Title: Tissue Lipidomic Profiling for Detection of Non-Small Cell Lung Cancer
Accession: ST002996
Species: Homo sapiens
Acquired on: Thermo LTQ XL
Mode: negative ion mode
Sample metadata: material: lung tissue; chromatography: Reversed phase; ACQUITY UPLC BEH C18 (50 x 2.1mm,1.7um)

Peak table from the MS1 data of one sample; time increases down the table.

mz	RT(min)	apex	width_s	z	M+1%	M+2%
176.9611	6.60	5.0e4	33	-	-	-
145.0143	6.60	4.5e4	21	-	-	-
238.0365	6.60	4.3e4	9	-	-	-
177.0296	6.62	8.5e4	52	-	-	-
151.0502	6.62	6.1e4	49	-	-	-
817.5687	6.62	6.0e4	9	-	-	-
858.5222	6.62	4.9e4	20	-	-	-
123.9007	6.64	1.5e5	75	-	-	-
734.5350	6.64	1.2e5	19	1	52	-
156.0303	6.64	7.8e4	33	-	-	-
913.5738	6.64	6.8e4	19	-	-	-
125.0231	6.64	6.6e4	30	-	-	-
221.3894	6.64	6.3e4	13	-	-	-
140.0341	6.64	4.3e4	15	-	-	-
911.5652	6.66	3.7e5	18	-	-	-
953.5380	6.66	1.3e5	12	1	60	-
293.0684	6.66	7.4e4	51	-	-	-
648.9148	6.66	5.6e4	7	-	-	-
240.9265	6.66	5.1e4	18	-	-	-
230.0466	6.66	4.7e4	8	-	-	-
473.2829	6.66	4.3e4	14	-	-	-
147.0300	6.68	8.8e4	68	-	-	-
218.0513	6.68	8.3e4	72	-	-	-
144.0654	6.68	6.9e4	136	-	-	-
154.0134	6.68	4.7e4	22	-	-	-
136.9980	6.68	4.4e4	19	-	-	-
157.0858	6.70	5.1e4	16	-	-	-
912.5699	6.73	2.2e5	15	-	-	-
862.5976	6.73	2.0e5	17	1	58	-
820.5513	6.73	9.3e4	28	-	-	-
215.0567	6.73	6.6e4	49	-	-	-
233.1542	6.73	6.2e4	15	-	-	-
291.0722	6.73	5.2e4	12	-	-	-
668.5087	6.73	5.1e4	15	-	-	-
544.4503	6.73	4.8e4	16	-	-	-
558.4659	6.75	5.7e5	15	1	35	30
154.9974	6.75	1.7e5	35	-	-	-
325.0946	6.75	8.1e4	50	-	-	-
522.4891	6.75	7.2e4	15	-	-	-
217.0155	6.75	5.9e4	25	-	-	-
274.0734	6.75	5.4e4	39	-	-	-
198.0410	6.75	5.1e4	12	-	-	-
221.0820	6.75	4.8e4	23	-	-	-
136.0028	6.75	4.8e4	13	-	-	-
928.5934	6.78	2.4e5	12	-	-	-
903.5822	6.78	1.5e5	13	1	33	-
265.0564	6.78	1.4e5	45	-	-	-
823.5484	6.78	1.3e5	16	-	-	-
1088.6308	6.78	1.2e5	26	-	-	-
650.4022	6.78	1.2e5	17	-	-	-
125.0231	6.78	6.7e4	113	-	-	-
860.5409	6.78	6.0e4	25	-	-	-
187.9410	6.80	1.8e5	50	-	-	-
322.0830	6.80	7.8e4	55	-	-	-
600.5214	6.80	7.1e4	13	-	-	-
348.9573	6.80	6.7e4	11	-	-	-
832.5120	6.80	6.2e4	23	-	-	-
313.2384	6.80	5.4e4	17	-	-	-
234.0416	6.80	5.0e4	42	-	-	-
166.0137	6.80	4.7e4	13	-	-	-
129.0180	6.82	5.7e5	60	-	-	-
351.0741	6.82	7.7e4	30	-	-	-
617.5109	6.82	5.6e4	10	-	-	-
111.0073	6.84	4.0e5	38	-	-	-
278.0928	6.84	2.6e5	70	-	-	-
279.0528	6.84	2.0e5	29	-	-	-
814.5006	6.84	7.0e4	15	-	-	-
188.0093	6.84	6.4e4	26	-	-	-
651.4040	6.84	4.7e4	12	-	-	-
238.0365	6.84	4.6e4	33	-	-	-
325.0776	6.86	2.9e5	47	1	17	-
174.0115	6.86	1.5e5	47	-	-	-
782.4974	6.86	6.0e4	28	-	-	-
191.0096	6.86	5.0e4	15	-	-	-
752.5333	6.86	4.7e4	11	-	-	-
878.5533	6.86	4.7e4	11	-	-	-
187.0140	6.86	4.7e4	60	-	-	-
278.0567	6.86	4.6e4	15	-	-	-
381.0845	6.88	3.3e5	26	1	16	-
249.0418	6.88	5.5e4	26	-	-	-
423.3270	6.88	4.8e4	29	-	-	-
929.5978	6.90	3.9e5	16	1	52	15
1089.6347	6.90	2.1e5	26	-	-	-
380.0881	6.90	1.3e5	18	-	-	-
193.0231	6.90	1.1e5	23	-	-	-
248.0822	6.90	5.3e4	56	-	-	-
112.0026	6.90	4.8e4	16	-	-	-
252.0521	6.90	4.7e4	9	-	-	-
146.0711	6.90	4.5e4	12	-	-	-
103.0386	6.90	4.2e4	16	-	-	-
244.0672	6.92	2.3e5	63	-	-	-
884.5700	6.92	1.5e5	16	-	-	-
594.5107	6.92	9.9e4	15	-	-	-
206.0712	6.92	7.4e4	61	-	-	-
1056.6252	6.92	7.1e4	19	-	-	-
815.5057	6.92	6.4e4	13	-	-	-
295.0835	6.92	5.2e4	20	-	-	-
1091.6424	6.92	5.1e4	11	-	-	-
794.5345	6.94	1.4e5	16	1	61	-
736.5507	6.94	1.1e5	17	-	-	-
215.8371	6.94	8.3e4	42	-	-	-
177.0185	6.94	4.9e4	17	-	-	-
160.9982	6.94	4.4e4	17	-	-	-
316.7390	6.98	3.7e5	24	-	-	-
226.8008	6.98	3.4e5	64	-	-	-
231.9312	6.98	3.3e5	44	-	-	-
318.7373	6.98	2.2e5	16	-	-	-
163.9071	6.98	2.1e5	67	-	-	-
666.4935	6.98	1.4e5	15	-	-	-
339.2000	6.98	1.0e5	63	-	-	-
228.7982	6.98	9.3e4	30	-	-	-
362.7145	6.98	9.0e4	32	-	-	-
249.9778	6.98	7.9e4	11	-	-	-
257.8420	6.98	7.8e4	20	-	-	-
205.0348	6.98	5.2e4	43	-	-	-
223.7976	6.98	4.7e4	15	-	-	-
840.5749	7.00	4.2e5	13	1	50	-
219.0455	7.00	3.0e5	64	-	-	-
760.5498	7.00	1.5e5	26	-	-	-
598.5071	7.00	1.2e5	13	1	50	-
955.6145	7.00	1.2e5	34	-	-	-
588.4764	7.00	7.7e4	19	-	-	-
1082.6408	7.00	7.7e4	23	-	-	-
275.0690	7.00	6.1e4	77	-	-	-
808.5514	7.03	1.5e5	17	-	-	-
808.5123	7.03	9.3e4	23	-	-	-
922.6050	7.03	8.1e4	23	-	-	-
297.2434	7.03	6.4e4	77	-	-	-
303.2329	7.03	4.5e4	9	-	-	-
255.8436	7.05	1.6e5	16	-	-	-
615.4957	7.05	1.3e5	15	-	-	-
165.9050	7.05	1.1e5	51	-	-	-
469.0213	7.05	9.8e4	41	-	-	-
866.5921	7.05	4.4e4	9	-	-	-
255.2328	7.05	4.3e4	39	-	-	-
1115.6506	7.07	1.0e5	27	1	65	-
134.0459	7.07	6.1e4	58	-	-	-
280.0924	7.09	1.3e5	60	-	-	-
956.6183	7.09	7.1e4	23	-	-	-
164.0342	7.09	5.2e4	12	-	-	-
191.0096	7.09	4.7e4	15	-	-	-
309.1739	7.09	4.3e4	16	-	-	-
323.0791	7.11	1.9e5	68	-	-	-
1083.6453	7.11	5.4e4	15	-	-	-
123.0550	7.11	5.4e4	82	-	-	-
824.5483	7.13	8.6e4	50	1	48	-
809.5544	7.13	7.0e4	20	-	-	-
233.0465	7.13	6.8e4	85	-	-	-
103.0386	7.13	4.6e4	16	-	-	-
149.9933	7.14	4.9e4	8	-	-	-
154.0135	7.14	4.9e4	37	-	-	-
126.0183	7.14	4.8e4	19	-	-	-
222.0777	7.14	4.3e4	13	-	-	-
202.0250	7.14	4.2e4	14	-	-	-
260.0580	7.16	9.4e4	50	-	-	-
632.5462	7.16	7.7e4	26	-	-	-
752.5266	7.16	5.4e4	8	-	-	-
124.0391	7.16	4.8e4	31	-	-	-
880.5692	7.16	4.7e4	11	-	-	-
115.0288	7.16	4.4e4	22	-	-	-
906.5846	7.18	6.3e4	9	-	-	-
171.0554	7.18	4.9e4	20	-	-	-
117.0193	7.22	8.7e4	25	-	-	-
280.9828	7.22	4.7e4	13	-	-	-
377.0857	7.24	4.1e5	47	1	17	33
631.5424	7.24	1.5e5	24	-	-	-
762.5638	7.24	1.5e5	29	-	-	-
247.0622	7.24	6.1e4	39	-	-	-
176.9611	7.24	6.1e4	16	-	-	-
227.0569	7.27	6.5e4	77	-	-	-
864.6125	7.29	1.0e5	24	1	62	-
136.0391	7.29	6.5e4	104	-	-	-
197.0822	7.29	6.1e4	45	-	-	-
125.8989	7.29	5.2e4	25	-	-	-
180.0558	7.29	5.1e4	47	-	-	-
763.5677	7.31	8.7e4	29	-	-	-
793.5606	7.31	5.7e4	18	-	-	-
307.0669	7.31	5.5e4	92	-	-	-
202.0614	7.33	5.8e4	21	-	-	-
348.9575	7.33	5.7e4	27	-	-	-
150.0185	7.33	5.5e4	54	-	-	-
278.0565	7.33	5.5e4	22	-	-	-
360.7149	7.35	6.2e4	68	-	-	-
213.0773	7.35	5.4e4	47	-	-	-
204.0296	7.35	5.4e4	12	-	-	-
785.5106	7.35	5.0e4	15	-	-	-
149.9934	7.35	4.2e4	6	-	-	-
836.5046	7.37	1.0e5	14	1	43	-
212.0570	7.37	5.5e4	61	-	-	-
458.4217	7.37	4.8e4	15	-	-	-
295.0832	7.37	4.3e4	25	-	-	-
790.5037	7.39	2.9e5	19	1	49	-
784.5502	7.39	8.7e4	14	1	69	-
842.5910	7.39	8.2e4	45	1	56	-
370.1403	7.41	4.6e5	42	-	-	-
180.6298	7.41	7.1e4	16	-	-	-
141.0446	7.41	4.6e4	48	-	-	-
372.1399	7.43	2.3e5	42	-	-	-
265.1479	7.43	9.4e4	60	-	-	-
325.1844	7.43	8.2e4	74	-	-	-
852.4710	7.43	6.2e4	19	-	-	-
156.0303	7.43	5.0e4	18	-	-	-
238.0729	7.43	4.9e4	11	-	-	-
172.0143	7.43	4.8e4	35	-	-	-
767.5436	7.46	1.7e5	17	1	34	-
726.5267	7.46	1.0e5	14	-	-	-
308.9842	7.46	8.8e4	15	-	-	-
824.5829	7.46	7.7e4	39	-	-	-
912.5700	7.46	6.9e4	15	-	-	-
192.0305	7.46	6.5e4	50	-	-	-
702.5092	7.46	5.6e4	8	-	-	-
126.0183	7.46	5.6e4	56	-	-	-
822.4399	7.46	5.2e4	12	-	-	-
248.0824	7.46	5.0e4	6	-	-	-
930.6088	7.48	4.1e5	14	1	56	-
296.0680	7.48	2.6e5	30	1	18	-
849.5505	7.48	7.1e4	16	-	-	-
211.0255	7.48	6.3e4	113	-	-	-
570.5096	7.48	6.1e4	12	-	-	-
342.1296	7.48	5.8e4	23	-	-	-
225.0775	7.48	5.1e4	28	-	-	-
423.3272	7.48	4.8e4	11	-	-	-
649.4850	7.48	4.4e4	12	-	-	-
1090.6456	7.52	3.2e5	16	1	60	-
531.1740	7.52	8.8e4	28	-	-	-
134.8934	7.52	8.4e4	11	-	-	-
455.1020	7.54	4.1e5	30	1	18	-
752.5227	7.54	2.9e5	16	1	53	25
816.5188	7.54	1.3e5	17	1	58	-
672.4976	7.54	1.2e5	27	-	-	-
176.9612	7.54	5.0e4	16	-	-	-
164.0343	7.54	4.4e4	30	-	-	-
367.2642	7.56	8.7e4	32	-	-	-
763.5981	7.56	8.3e4	16	-	-	-
369.1209	7.56	4.8e4	32	-	-	-
214.0616	7.56	4.7e4	39	-	-	-
744.5193	7.58	2.7e5	21	1	55	-
221.0822	7.58	5.4e4	33	-	-	-
814.5969	7.59	5.6e5	15	1	49	-
290.0688	7.59	4.0e5	63	1	15	-
1092.6522	7.59	7.9e4	15	-	-	-
473.2828	7.59	6.5e4	64	-	-	-
139.0501	7.59	4.7e4	9	-	-	-
673.5017	7.59	4.6e4	21	-	-	-
389.1196	7.59	4.4e4	45	-	-	-
299.9190	7.61	9.0e4	19	-	-	-
899.5652	7.61	7.2e4	12	-	-	-
210.0778	7.61	5.8e4	27	-	-	-
226.0728	7.61	5.7e4	18	-	-	-
115.0288	7.61	4.9e4	9	-	-	-
289.0726	7.63	1.3e5	64	-	-	-
373.1414	7.63	7.4e4	35	-	-	-
303.2330	7.63	6.4e4	22	-	-	-
221.0574	7.63	4.5e4	21	-	-	-
207.0407	7.63	4.3e4	13	-	-	-
293.0684	7.63	4.3e4	10	-	-	-
278.0395	7.65	6.9e4	37	-	-	-
871.5713	7.65	5.8e4	18	-	-	-
317.0505	7.65	5.4e4	18	-	-	-
158.9775	7.65	5.1e4	37	-	-	-
219.0670	7.65	4.9e4	24	-	-	-
117.0188	7.67	9.0e4	28	-	-	-
233.1542	7.67	6.8e4	89	-	-	-
700.9089	7.67	4.8e4	10	-	-	-
201.0773	7.67	4.7e4	33	-	-	-
769.5359	7.69	1.0e5	14	-	-	-
908.5191	7.69	6.7e4	10	-	-	-
262.0734	7.69	5.5e4	17	-	-	-
132.0191	7.71	3.9e5	149	-	-	-
664.4178	7.71	2.5e5	21	-	-	-
719.5431	7.71	1.7e5	21	-	-	-
726.5711	7.71	1.4e5	24	-	-	-
273.0606	7.71	7.0e4	62	-	-	-
259.0448	7.71	6.3e4	16	-	-	-
117.0274	7.71	4.8e4	12	-	-	-
778.6375	7.73	1.9e5	6	-	-	-
650.5556	7.73	1.1e5	14	-	-	-
576.4859	7.73	9.5e4	16	-	-	-
960.6414	7.73	7.7e4	15	-	-	-
148.0141	7.73	7.1e4	131	-	-	-
768.5313	7.75	2.5e5	15	-	-	-
219.0414	7.75	1.6e5	24	-	-	-
194.6416	7.75	9.6e4	15	-	-	-
145.6285	7.75	8.5e4	15	-	-	-
115.0023	7.75	6.7e4	82	-	-	-
237.0414	7.75	6.4e4	195	-	-	-
118.9912	7.75	5.6e4	14	-	-	-
194.8925	7.75	5.0e4	12	-	-	-
846.5484	7.77	4.6e5	15	1	46	19
751.5463	7.77	3.8e5	20	1	22	-
822.5882	7.77	1.3e5	9	1	47	-
796.5537	7.77	1.1e5	8	-	-	-
169.0146	7.77	1.1e5	20	-	-	-
720.5465	7.77	7.5e4	13	-	-	-
206.0464	7.77	7.1e4	173	-	-	-
727.5742	7.77	6.0e4	10	-	-	-
271.0740	7.77	6.0e4	14	-	-	-
620.5373	7.77	5.8e4	27	-	-	-
779.5034	7.77	4.8e4	12	-	-	-
760.5305	7.79	3.9e5	15	-	-	-
112.9822	7.79	3.6e5	23	-	-	-
601.5073	7.79	2.6e5	15	-	-	-
582.4622	7.79	1.4e5	18	-	-	-
770.5330	7.79	1.2e5	20	1	55	-
1120.6785	7.79	6.8e4	12	-	-	-
610.5057	7.79	6.0e4	13	-	-	-
820.5841	7.79	5.6e4	12	-	-	-
162.6255	7.79	5.6e4	13	-	-	-
240.9265	7.79	5.5e4	39	-	-	-
201.1125	7.79	5.1e4	9	-	-	-
165.0295	7.79	4.4e4	18	-	-	-
718.5391	7.81	4.5e5	13	-	-	-
626.5374	7.81	2.1e5	17	-	-	-
665.4213	7.81	1.0e5	25	-	-	-
715.5752	7.81	1.0e5	14	-	-	-
624.5224	7.81	1.0e5	13	-	-	-
665.5220	7.81	7.9e4	7	-	-	-
234.0664	7.81	7.7e4	53	-	-	-
149.9934	7.81	6.4e4	13	-	-	-
232.0623	7.81	6.1e4	32	-	-	-
280.9830	7.81	4.2e4	9	-	-	-
141.0195	7.83	4.1e5	140	-	-	-
114.9884	7.83	5.9e4	8	-	-	-
754.5384	7.83	5.6e4	14	-	-	-
728.5240	7.85	2.4e5	16	1	47	-
634.5231	7.85	1.7e5	18	1	34	-
794.5463	7.85	1.7e5	24	-	-	-
112.9809	7.85	1.3e5	35	-	-	-
650.4414	7.85	9.2e4	21	-	-	-
153.0294	7.85	6.1e4	108	-	-	-
251.0573	7.85	5.4e4	62	-	-	-
348.9576	7.85	4.7e4	22	-	-	-
179.0451	7.85	4.5e4	12	-	-	-
168.0300	7.85	4.5e4	10	-	-	-
848.6031	7.86	1.2e5	13	-	-	-
194.0352	7.86	7.8e4	204	-	-	-
171.1017	7.86	7.2e4	52	-	-	-
743.5427	7.86	6.6e4	9	-	-	-
133.0129	7.88	3.0e5	31	-	-	-
932.6215	7.88	5.0e4	6	-	-	-
208.0509	7.88	5.0e4	50	-	-	-
873.5670	7.90	1.9e5	16	1	24	-
726.5362	7.90	1.7e5	20	-	-	-
795.5505	7.90	1.6e5	20	-	-	-
745.5575	7.90	1.5e5	18	-	-	-
192.0306	7.90	8.7e4	15	-	-	-
633.5226	7.90	7.4e4	25	-	-	-
250.0444	7.90	6.9e4	12	-	-	-
212.0570	7.90	6.5e4	46	-	-	-
308.0403	7.90	6.4e4	34	-	-	-
190.0614	7.90	6.2e4	76	-	-	-
172.0143	7.90	5.2e4	53	-	-	-
1146.6921	7.90	4.4e4	5	-	-	-
761.5344	7.92	3.7e5	17	1	39	-
972.6208	7.92	1.0e5	12	-	-	-
627.5409	7.92	8.8e4	24	-	-	-
130.0497	7.92	7.1e4	156	-	-	-
245.0579	7.92	4.9e4	36	-	-	-
125.8989	7.92	4.7e4	34	-	-	-
716.4900	7.92	4.4e4	12	-	-	-
221.0822	7.94	6.9e4	336	-	-	-
872.5635	7.96	3.0e5	29	-	-	-
598.4977	7.96	1.3e5	23	-	-	-
201.1457	7.96	8.2e4	23	-	-	-
218.0465	7.96	6.3e4	150	-	-	-
149.9933	7.96	5.5e4	60	-	-	-
238.0730	7.96	5.0e4	18	-	-	-
934.5353	7.96	4.7e4	6	-	-	-
204.0407	7.96	4.5e4	21	-	-	-
744.5558	7.98	3.5e5	20	-	-	-
801.6132	7.98	3.0e5	29	-	-	-
235.0625	7.98	2.8e5	50	-	-	-
625.5170	7.98	1.3e5	25	-	-	-
805.5030	7.98	9.2e4	22	-	-	-
191.0354	7.98	8.2e4	20	-	-	-
214.0615	7.98	6.7e4	17	-	-	-
724.9113	7.98	6.4e4	10	-	-	-
294.1792	7.98	6.2e4	45	-	-	-
907.6148	7.98	6.0e4	9	-	-	-
189.0297	7.98	5.9e4	55	-	-	-
134.0235	7.98	4.6e4	10	-	-	-
880.6074	8.00	3.8e5	22	1	60	21
922.5788	8.00	1.0e5	24	1	53	-
117.0194	8.00	9.9e4	46	-	-	-
255.2328	8.00	7.7e4	70	-	-	-
366.9401	8.00	5.7e4	21	-	-	-
144.9906	8.00	5.4e4	10	-	-	-
274.0735	8.00	5.4e4	79	-	-	-
636.4822	8.00	4.4e4	12	-	-	-
845.5673	8.00	4.2e4	7	-	-	-
163.9071	8.02	5.2e4	6	-	-	-
154.0134	8.02	4.9e4	23	-	-	-
827.6290	8.04	1.8e5	25	1	55	-
610.5327	8.04	1.2e5	15	-	-	-
131.0701	8.04	6.1e4	16	-	-	-
202.0614	8.04	6.0e4	58	-	-	-
194.0465	8.06	2.1e5	74	-	-	-
802.6163	8.06	1.8e5	12	-	-	-
913.5812	8.06	1.8e5	16	1	60	-
251.0349	8.06	1.5e5	38	-	-	-
